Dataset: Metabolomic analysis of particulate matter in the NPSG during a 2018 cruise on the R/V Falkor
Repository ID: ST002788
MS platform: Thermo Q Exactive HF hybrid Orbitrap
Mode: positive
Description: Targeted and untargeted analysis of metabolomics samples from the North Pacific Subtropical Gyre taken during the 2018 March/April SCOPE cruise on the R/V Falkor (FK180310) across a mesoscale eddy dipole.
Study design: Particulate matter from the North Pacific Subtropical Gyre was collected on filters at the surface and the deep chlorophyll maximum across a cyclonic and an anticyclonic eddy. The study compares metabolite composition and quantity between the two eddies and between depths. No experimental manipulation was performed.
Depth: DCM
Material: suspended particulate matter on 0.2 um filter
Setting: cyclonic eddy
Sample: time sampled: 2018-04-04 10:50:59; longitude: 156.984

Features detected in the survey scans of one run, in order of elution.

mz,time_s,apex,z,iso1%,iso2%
294.191,698,7.3e4,-,-,-
408.260,698,3.8e4,-,-,-
96.089,698,3.5e4,-,-,-
95.050,699,8.7e4,-,-,-
242.139,699,5.4e4,-,-,-
390.212,699,4.8e4,-,-,-
410.239,699,4.6e4,-,-,-
114.956,699,3.5e4,-,-,-
368.228,699,3.5e4,-,-,-
84.045,699,3.5e4,-,-,-
272.186,699,3.3e4,-,-,-
318.155,699,3.3e4,-,-,-
450.270,699,3.1e4,-,-,-
140.997,699,3.1e4,-,-,-
413.988,699,3.1e4,-,-,-
192.062,700,4.0e4,-,-,-
94.546,701,2.2e5,-,-,-
152.047,701,4.2e4,-,-,-
277.200,701,3.6e4,-,-,-
337.205,701,3.6e4,-,-,-
117.091,701,3.2e4,-,-,-
227.092,701,3.2e4,-,-,-
94.546,703,2.2e5,-,-,-
285.133,703,4.0e4,-,-,-
153.033,703,3.9e4,-,-,-
83.018,703,3.6e4,-,-,-
93.041,703,3.6e4,-,-,-
173.031,704,7.4e4,-,-,-
220.920,704,3.4e4,-,-,-
275.149,705,3.4e4,-,-,-
336.326,705,3.4e4,-,-,-
182.024,706,7.5e4,-,-,-
232.191,706,4.2e4,-,-,-
145.935,706,4.2e4,-,-,-
327.180,706,4.2e4,-,-,-
228.131,706,3.8e4,-,-,-
218.103,706,3.1e4,-,-,-
376.197,707,3.9e4,-,-,-
202.108,707,3.7e4,-,-,-
192.102,707,3.4e4,-,-,-
295.191,708,3.8e4,-,-,-
226.108,708,3.8e4,-,-,-
261.134,709,4.9e4,-,-,-
378.249,709,3.8e4,-,-,-
396.970,709,3.5e4,-,-,-
97.040,710,4.0e4,-,-,-
96.045,711,4.4e4,-,-,-
96.089,711,3.2e4,-,-,-
158.165,712,3.5e4,-,-,-
138.055,712,3.4e4,-,-,-
199.181,712,3.2e4,-,-,-
95.050,713,7.8e4,-,-,-
313.044,713,3.5e4,-,-,-
178.963,713,3.4e4,-,-,-
151.035,714,2.4e5,-,-,-
115.123,714,1.3e5,-,-,-
153.033,714,4.4e4,-,-,-
89.060,714,4.2e4,-,-,-
341.104,714,3.7e4,-,-,-
271.191,714,3.3e4,-,-,-
140.021,714,1.0e5,-,-,-
214.144,714,4.4e4,-,-,-
207.073,714,3.9e4,-,-,-
71.050,714,3.6e4,-,-,-
198.149,715,4.6e4,-,-,-
357.191,715,3.5e4,-,-,-
157.980,716,4.6e4,-,-,-
330.191,716,3.4e4,-,-,-
215.128,717,1.4e5,-,-,-
100.113,717,8.4e4,-,-,-
253.965,717,6.6e4,-,-,-
313.165,717,5.0e4,-,-,-
287.149,717,5.0e4,-,-,-
448.255,717,3.6e4,-,-,-
422.239,717,3.4e4,-,-,-
182.078,717,3.1e4,-,-,-
98.069,718,6.2e4,-,-,-
225.124,718,3.4e4,-,-,-
106.066,719,3.7e4,-,-,-
297.170,720,4.8e4,-,-,-
346.186,720,3.8e4,-,-,-
272.186,720,3.6e4,-,-,-
348.238,720,3.6e4,-,-,-
137.133,721,3.7e4,-,-,-
274.202,722,4.0e4,-,-,-
202.108,722,3.6e4,-,-,-
140.997,722,3.6e4,-,-,-
138.100,722,3.5e4,-,-,-
182.165,722,3.4e4,-,-,-
237.954,722,3.3e4,-,-,-
376.197,722,3.3e4,-,-,-
378.249,722,3.3e4,-,-,-
130.967,722,3.2e4,-,-,-
286.165,724,3.5e4,-,-,-
105.954,724,3.1e4,-,-,-
103.087,725,8.2e4,-,-,-
152.082,725,5.0e4,-,-,-
117.103,725,4.5e4,-,-,-
122.105,725,3.6e4,-,-,-
165.128,726,5.4e4,-,-,-
275.149,727,3.9e4,-,-,-
161.133,727,3.5e4,-,-,-
197.154,728,8.2e4,-,-,-
236.953,728,8.1e4,-,-,-
357.099,728,7.5e4,-,-,-
346.223,728,6.7e4,-,-,-
270.012,728,4.7e4,-,-,-
191.107,728,4.3e4,-,-,-
226.108,728,4.3e4,-,-,-
97.040,728,4.2e4,-,-,-
214.144,728,3.9e4,-,-,-
96.045,728,3.7e4,-,-,-
278.212,728,3.5e4,-,-,-
140.079,728,3.4e4,-,-,-
143.070,729,5.8e4,-,-,-
207.102,729,4.6e4,-,-,-
143.055,729,4.5e4,-,-,-
158.165,729,3.8e4,-,-,-
450.270,729,3.7e4,-,-,-
278.160,730,1.9e5,-,-,-
93.070,730,1.2e5,-,-,-
239.128,730,1.0e5,-,-,-
169.122,730,7.5e4,-,-,-
285.030,730,6.7e4,-,-,-
225.149,730,5.3e4,-,-,-
101.985,730,5.0e4,-,-,-
308.207,730,4.6e4,-,-,-
418.244,730,4.4e4,-,-,-
310.186,730,4.0e4,-,-,-
390.212,730,3.9e4,-,-,-
183.113,730,3.6e4,-,-,-
199.181,730,3.6e4,-,-,-
336.202,731,2.4e5,-,-,-
262.165,731,1.8e5,-,-,-
288.181,731,1.0e5,-,-,-
320.171,731,7.0e4,-,-,-
364.197,731,6.3e4,-,-,-
153.128,731,5.8e4,-,-,-
98.995,731,5.7e4,-,-,-
229.107,731,5.4e4,-,-,-
310.311,731,4.7e4,-,-,-
304.212,731,4.3e4,-,-,-
152.047,731,4.3e4,-,-,-
272.150,731,4.2e4,-,-,-
221.117,731,3.8e4,-,-,-
368.228,731,3.7e4,-,-,-
284.988,731,3.6e4,-,-,-
190.957,732,4.1e4,-,-,-
251.164,732,4.0e4,-,-,-
83.086,732,3.6e4,-,-,-
101.060,733,2.0e5,-,-,-
362.218,733,1.4e5,-,-,-
167.143,733,5.2e4,-,-,-
259.118,733,4.7e4,-,-,-
89.108,733,3.9e4,-,-,-
236.149,733,3.8e4,-,-,-
373.094,733,3.7e4,-,-,-
239.985,734,9.7e4,-,-,-
114.956,734,5.1e4,-,-,-
360.202,734,4.7e4,-,-,-
141.001,734,4.2e4,-,-,-
216.123,734,3.9e4,-,-,-
346.186,734,3.7e4,-,-,-
130.967,734,3.5e4,-,-,-
96.089,735,4.1e4,-,-,-
97.077,738,2.4e5,-,-,-
64.017,738,2.3e5,-,-,-
101.071,738,2.3e5,-,-,-
89.072,738,2.0e5,-,-,-
98.072,738,1.9e5,-,-,-
85.077,738,1.9e5,-,-,-
127.087,738,1.6e5,-,-,-
113.071,738,1.5e5,-,-,-
109.076,738,1.4e5,-,-,-
140.082,738,1.4e5,-,-,-
244.935,738,1.4e5,-,-,-
131.082,738,1.3e5,-,-,-
219.990,738,1.1e5,-,-,-
122.072,738,8.0e4,-,-,-
165.114,738,6.7e4,-,-,-
80.980,738,6.4e4,-,-,-
166.098,738,6.2e4,-,-,-
222.953,738,4.7e4,-,-,-
103.051,738,4.7e4,-,-,-
139.087,738,4.2e4,-,-,-
116.119,738,4.1e4,-,-,-
123.117,741,1.6e5,-,-,-
95.050,741,8.6e4,-,-,-
438.270,741,4.1e4,-,-,-
149.133,741,4.1e4,-,-,-
177.055,741,3.4e4,-,-,-
222.149,741,3.3e4,-,-,-
408.260,742,5.2e4,-,-,-
360.238,742,4.4e4,-,-,-
156.983,742,3.8e4,-,-,-
226.108,742,3.7e4,-,-,-
225.124,742,3.5e4,-,-,-
330.191,742,3.4e4,-,-,-
142.123,742,3.3e4,-,-,-
155.107,743,2.2e5,-,-,-
264.181,743,5.3e4,-,-,-
227.092,743,4.3e4,-,-,-
327.180,743,4.2e4,-,-,-
295.191,743,4.1e4,-,-,-
256.264,743,3.8e4,-,-,-
186.160,743,3.8e4,-,-,-
83.018,743,3.5e4,-,-,-
122.105,743,3.5e4,-,-,-
188.092,743,3.5e4,-,-,-
83.086,743,3.2e4,-,-,-
237.988,744,2.2e5,-,-,-
332.171,744,4.5e4,-,-,-
203.092,744,4.5e4,-,-,-
294.155,744,4.4e4,-,-,-
175.112,744,4.1e4,-,-,-
137.133,744,3.9e4,-,-,-
192.102,744,3.8e4,-,-,-
130.050,744,3.8e4,-,-,-
89.060,744,3.7e4,-,-,-
434.239,744,3.7e4,-,-,-
172.116,744,3.4e4,-,-,-
318.155,744,3.4e4,-,-,-
158.165,744,3.1e4,-,-,-
373.094,745,3.8e4,-,-,-
280.176,746,5.6e4,-,-,-
157.980,746,4.6e4,-,-,-
154.948,746,4.3e4,-,-,-
167.013,746,4.1e4,-,-,-
182.078,746,4.0e4,-,-,-
272.186,746,3.7e4,-,-,-
299.186,746,3.6e4,-,-,-
84.045,746,3.5e4,-,-,-
284.295,746,3.4e4,-,-,-
331.175,746,3.3e4,-,-,-
197.081,746,3.2e4,-,-,-
93.041,746,3.2e4,-,-,-
238.951,746,3.1e4,-,-,-
273.170,747,3.8e4,-,-,-
143.067,748,5.0e4,-,-,-
105.954,748,3.5e4,-,-,-
237.954,748,3.3e4,-,-,-
374.218,749,4.4e4,-,-,-
410.239,749,3.7e4,-,-,-
157.029,750,7.5e4,-,-,-
304.212,750,4.9e4,-,-,-
224.128,750,4.2e4,-,-,-
97.040,750,4.0e4,-,-,-
277.200,750,3.8e4,-,-,-
216.123,750,3.8e4,-,-,-
110.105,750,3.3e4,-,-,-
237.112,750,3.2e4,-,-,-
350.218,751,1.0e5,-,-,-
240.998,751,5.8e4,-,-,-
96.045,751,4.4e4,-,-,-
153.102,751,3.3e4,-,-,-
88.076,752,2.7e5,-,-,-
378.213,752,1.1e5,-,-,-
235.913,752,7.9e4,-,-,-
406.244,752,6.3e4,-,-,-
335.190,752,4.8e4,-,-,-
272.150,752,4.2e4,-,-,-
450.270,752,3.8e4,-,-,-
152.036,752,3.6e4,-,-,-
348.238,752,3.5e4,-,-,-
271.190,752,3.1e4,-,-,-
180.045,753,2.3e5,-,-,-
199.006,753,6.5e4,-,-,-
334.223,753,6.0e4,-,-,-
147.984,753,5.4e4,-,-,-
313.144,753,5.0e4,-,-,-
244.191,753,4.0e4,-,-,-
218.103,753,3.7e4,-,-,-
182.045,753,3.7e4,-,-,-
271.117,753,3.5e4,-,-,-
94.546,754,2.5e5,-,-,-
233.915,754,8.6e4,-,-,-
310.311,754,4.8e4,-,-,-
390.213,754,4.4e4,-,-,-
422.239,754,3.9e4,-,-,-
281.175,754,3.7e4,-,-,-
284.988,754,3.5e4,-,-,-
188.128,755,1.3e5,-,-,-
207.073,755,3.5e4,-,-,-
192.062,755,3.3e4,-,-,-
195.975,756,8.1e4,-,-,-
154.948,756,3.6e4,-,-,-
243.207,756,3.6e4,-,-,-
239.164,757,5.8e4,-,-,-
173.993,757,5.6e4,-,-,-
330.191,757,3.8e4,-,-,-
94.546,759,2.2e5,-,-,-
102.022,759,1.8e5,-,-,-
95.050,759,8.4e4,-,-,-
225.123,759,3.5e4,-,-,-
155.982,760,2.8e5,1,13,-
248.149,760,1.7e5,-,-,-
63.064,760,1.4e5,-,-,-
151.148,760,6.4e4,-,-,-
114.956,760,5.1e4,-,-,-
337.205,760,4.4e4,-,-,-
390.249,760,4.3e4,-,-,-
138.100,760,3.6e4,-,-,-
316.176,761,5.8e4,-,-,-
184.105,761,4.7e4,-,-,-
244.191,761,4.2e4,-,-,-
136.076,761,4.0e4,-,-,-
226.108,761,3.8e4,-,-,-
88.040,761,3.6e4,-,-,-
140.107,761,3.5e4,-,-,-
348.238,761,3.3e4,-,-,-
64.017,762,2.7e5,-,-,-
211.133,762,2.3e5,-,-,-
163.033,762,2.1e5,-,-,-
269.035,762,1.6e5,-,-,-
96.958,762,1.6e5,-,-,-
193.123,762,1.3e5,-,-,-
241.144,762,1.2e5,-,-,-
185.117,762,1.0e5,-,-,-
220.920,762,5.9e4,-,-,-
117.103,762,5.1e4,-,-,-
178.963,762,5.1e4,-,-,-
228.160,762,4.8e4,-,-,-
221.117,762,4.0e4,-,-,-
236.150,762,3.9e4,-,-,-
158.165,762,3.8e4,-,-,-
139.087,762,3.8e4,-,-,-
422.239,762,3.7e4,-,-,-
286.165,762,3.5e4,-,-,-
276.144,763,1.2e5,-,-,-
221.024,763,1.0e5,-,-,-
165.064,763,5.0e4,-,-,-
143.107,763,4.8e4,-,-,-
207.138,763,4.6e4,-,-,-
140.997,763,4.3e4,-,-,-
267.977,763,4.2e4,-,-,-
285.133,763,3.9e4,-,-,-
357.191,763,3.5e4,-,-,-
112.051,764,6.1e4,-,-,-
289.165,764,3.9e4,-,-,-
89.060,764,3.7e4,-,-,-
167.013,765,3.9e4,-,-,-
222.149,767,3.7e4,-,-,-
84.045,767,3.4e4,-,-,-
302.925,767,3.3e4,-,-,-
237.112,768,3.7e4,-,-,-
182.078,768,3.1e4,-,-,-
145.935,769,4.1e4,-,-,-
274.202,769,3.9e4,-,-,-
202.108,769,3.8e4,-,-,-
404.265,769,3.5e4,-,-,-
438.270,769,3.4e4,-,-,-
232.155,770,8.2e4,-,-,-
130.967,770,4.6e4,-,-,-
310.186,770,4.3e4,-,-,-
373.094,770,3.6e4,-,-,-
290.269,770,3.4e4,-,-,-
138.100,770,3.4e4,-,-,-
101.026,771,1.6e5,-,-,-
118.035,771,1.4e5,-,-,-
187.097,771,9.0e4,-,-,-
167.047,771,8.3e4,-,-,-
149.060,771,5.0e4,-,-,-
190.957,771,4.4e4,-,-,-
183.113,771,4.2e4,-,-,-
360.238,771,4.2e4,-,-,-
318.155,771,3.9e4,-,-,-
141.001,771,3.5e4,-,-,-
313.044,771,3.4e4,-,-,-
177.055,771,3.1e4,-,-,-
143.030,772,6.7e4,-,-,-
104.908,772,5.6e4,-,-,-
139.087,772,3.7e4,-,-,-
346.186,772,3.7e4,-,-,-
279.159,772,3.5e4,-,-,-
138.055,772,3.5e4,-,-,-
434.239,772,3.3e4,-,-,-
105.954,773,4.0e4,-,-,-
85.065,775,5.9e4,-,-,-
114.956,775,3.8e4,-,-,-
188.092,775,3.2e4,-,-,-
161.133,776,3.9e4,-,-,-
81.071,777,8.7e4,-,-,-
147.117,777,5.3e4,-,-,-
272.186,777,3.5e4,-,-,-
329.196,777,3.1e4,-,-,-
282.970,778,7.9e4,-,-,-
223.945,778,5.7e4,-,-,-
299.981,779,4.5e4,-,-,-
192.102,779,3.6e4,-,-,-
110.105,779,3.4e4,-,-,-
201.112,779,1.1e5,-,-,-
306.155,779,8.5e4,-,-,-
348.968,779,8.4e4,-,-,-
273.133,779,6.8e4,-,-,-
258.955,779,6.2e4,-,-,-
297.050,779,6.1e4,-,-,-
112.084,779,5.7e4,-,-,-
172.133,779,5.0e4,-,-,-
226.976,779,4.9e4,-,-,-
87.056,779,4.7e4,-,-,-
